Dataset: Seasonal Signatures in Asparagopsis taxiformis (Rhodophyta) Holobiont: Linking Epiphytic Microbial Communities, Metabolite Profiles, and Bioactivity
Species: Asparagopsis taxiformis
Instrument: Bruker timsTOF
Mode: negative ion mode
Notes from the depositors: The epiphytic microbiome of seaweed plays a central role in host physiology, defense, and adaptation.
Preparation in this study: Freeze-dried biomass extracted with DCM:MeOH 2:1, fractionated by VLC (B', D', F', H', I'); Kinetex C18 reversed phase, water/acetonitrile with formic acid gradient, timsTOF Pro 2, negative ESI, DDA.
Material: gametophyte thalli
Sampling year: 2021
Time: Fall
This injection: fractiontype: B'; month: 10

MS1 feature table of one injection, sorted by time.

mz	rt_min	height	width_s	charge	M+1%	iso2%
420.1035	6.28	2.5e3	6	-	-	-
374.1156	6.28	2.2e3	6	-	-	-
622.4993	6.30	3.3e3	7	-	-	-
626.4955	6.30	3.2e3	7	-	-	-
440.8608	6.30	2.2e3	67	-	-	-
776.9097	6.30	1.5e3	9	-	-	-
285.9279	6.32	2.3e3	5	-	-	-
222.0771	6.32	1.7e3	4	-	-	-
166.9576	6.34	1.4e3	23	-	-	-
506.8318	6.36	1.6e3	17	-	-	-
394.8514	6.36	1.3e3	15	-	-	-
350.8707	6.37	1.6e3	58	-	-	-
244.9059	6.42	1.8e3	73	-	-	-
423.6606	6.42	1.6e3	8	-	-	-
140.9783	6.44	3.2e3	57	-	-	-
688.9667	6.44	2.4e3	16	-	-	-
416.8425	6.44	1.4e3	12	-	-	-
100.9858	6.46	2.3e3	159	-	-	-
686.9674	6.48	1.8e3	20	-	-	-
328.7644	6.48	1.7e3	5	-	-	-
596.7467	6.49	2.7e3	13	-	-	-
162.9602	6.49	2.3e3	185	-	-	-
516.8207	6.49	2.1e3	13	-	-	-
205.1236	6.49	1.9e3	4	-	-	-
642.7352	6.49	1.8e3	4	-	-	-
312.8231	6.49	1.3e3	21	-	-	-
598.7451	6.49	1.3e3	4	-	-	-
514.8224	6.51	1.9e3	17	-	-	-
730.9241	6.53	3.2e3	29	-	-	-
208.8291	6.53	1.8e3	40	-	-	-
756.9354	6.53	1.7e3	11	-	-	-
874.8316	6.53	1.3e3	15	-	-	-
185.1547	6.55	2.3e3	7	-	-	-
178.8445	6.55	2.0e3	9	-	-	-
271.2283	6.55	1.7e3	9	-	-	-
273.0904	6.57	3.4e3	8	-	-	-
180.8421	6.57	2.2e3	14	-	-	-
120.9095	6.57	1.6e3	8	-	-	-
340.7505	6.58	1.5e3	16	-	-	-
702.4078	6.60	3.3e3	7	-	-	-
473.0738	6.60	2.1e3	9	-	-	-
684.4367	6.60	1.5e3	5	2	131	-
718.3154	6.60	1.2e3	8	-	-	-
467.0902	6.63	3.0e3	9	-	-	-
704.4053	6.63	2.9e3	6	-	-	-
465.0923	6.63	2.7e3	10	-	-	-
862.8652	6.63	2.4e3	12	-	-	-
206.8312	6.63	1.9e3	54	-	-	-
420.2789	6.63	1.9e3	7	-	-	-
668.9578	6.63	1.6e3	12	-	-	-
826.8808	6.63	1.5e3	8	-	-	-
670.9566	6.63	1.4e3	7	-	-	-
589.0315	6.65	3.3e3	10	-	-	-
385.1661	6.65	2.6e3	6	-	-	-
151.1129	6.65	2.4e3	16	-	-	-
337.1459	6.65	2.4e3	8	-	-	-
443.1110	6.65	2.0e3	8	-	-	-
828.8780	6.65	1.8e3	10	-	-	-
766.8988	6.65	1.7e3	15	-	-	-
894.7728	6.65	1.7e3	9	-	-	-
894.8109	6.68	3.2e3	10	-	-	-
632.5064	6.71	2.0e3	6	-	-	-
634.5034	6.71	1.6e3	6	-	-	-
284.7419	6.75	3.0e3	46	-	-	-
440.8612	6.75	1.4e3	8	-	-	-
288.7784	6.81	3.3e3	11	-	-	-
288.7380	6.81	2.6e3	55	-	-	-
834.8253	6.81	1.9e3	6	-	-	-
684.9513	6.83	2.0e3	19	-	-	-
686.9508	6.83	1.8e3	15	-	-	-
350.8698	6.83	1.2e3	9	-	-	-
525.3786	6.88	2.5e3	5	-	-	-
471.0670	6.88	2.0e3	5	-	-	-
334.7255	6.90	2.9e3	18	-	-	-
523.0969	6.90	2.6e3	9	-	-	-
629.0612	6.90	2.0e3	6	-	-	-
415.0743	6.90	1.7e3	6	-	-	-
413.0762	6.90	1.5e3	7	-	-	-
332.7277	6.92	2.9e3	15	-	-	-
369.1712	6.92	2.6e3	8	-	-	-
563.0896	6.92	2.6e3	10	-	-	-
433.1642	6.92	2.4e3	8	-	-	-
393.1716	6.92	2.3e3	9	-	-	-
461.0623	6.92	2.1e3	7	-	-	-
319.0553	6.94	3.1e3	5	-	-	-
321.0527	6.94	2.7e3	5	-	-	-
468.6455	6.94	1.2e3	6	-	-	-
283.1009	6.95	3.3e3	6	-	-	-
613.0284	6.95	2.7e3	11	-	-	-
718.9598	6.95	2.7e3	6	-	-	-
466.6470	6.95	2.4e3	12	-	-	-
672.9723	6.95	2.1e3	21	-	-	-
670.9740	6.95	1.9e3	21	-	-	-
166.8974	6.97	1.4e3	6	-	-	-
424.7363	6.99	3.4e3	9	-	-	-
235.0973	6.99	1.2e3	6	-	-	-
269.2125	7.01	2.7e3	26	-	-	-
274.1814	7.03	2.5e3	9	-	-	-
365.1648	7.03	2.2e3	26	-	-	-
310.8780	7.03	1.1e3	11	-	-	-
